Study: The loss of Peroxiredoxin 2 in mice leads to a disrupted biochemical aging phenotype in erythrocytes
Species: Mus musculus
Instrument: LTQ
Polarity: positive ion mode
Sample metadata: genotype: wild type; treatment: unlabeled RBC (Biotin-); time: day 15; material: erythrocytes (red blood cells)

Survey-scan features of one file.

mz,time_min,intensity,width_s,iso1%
134.3,3.58,1.0e5,4,-
173.0,3.64,1.3e5,92,-
394.4,3.76,1.2e5,8,-
316.0,3.78,1.2e5,2,20
150.1,3.79,1.2e6,2,-
151.1,3.79,4.6e5,10,-
167.0,3.79,1.0e5,14,-
149.0,3.80,1.2e5,3,-
378.0,3.81,1.5e5,2,31
377.0,3.82,1.1e5,2,-
361.2,3.91,1.4e5,2,25
206.1,3.92,9.8e4,2,-
288.2,3.95,1.8e6,2,18
318.9,3.95,2.2e5,2,-
319.9,3.95,1.0e5,2,-
302.1,3.95,9.6e4,2,-
301.1,3.96,1.1e5,2,-
394.5,4.07,1.8e5,7,-
212.0,4.19,1.6e6,2,25
195.2,4.19,4.1e5,2,-
217.1,4.19,1.6e5,2,-
195.9,4.19,1.5e5,49,-
211.2,4.19,1.8e5,3,-
394.5,4.19,1.5e5,5,-
278.2,4.24,1.0e7,2,20
591.0,4.24,1.0e5,2,-
666.3,4.27,1.1e5,2,43
394.5,4.31,1.1e5,3,-
411.2,4.42,9.9e4,7,-
226.0,4.58,1.0e6,2,-
227.0,4.58,2.9e5,2,26
209.1,4.58,1.7e5,2,-
231.2,4.58,1.0e5,2,-
268.0,4.58,9.2e4,2,-
514.2,4.60,5.4e5,2,29
390.1,4.60,1.1e5,2,-
389.1,4.60,1.1e5,2,-
316.3,4.60,3.6e5,2,18
333.0,4.62,1.1e5,2,28
330.9,4.63,6.1e5,2,-
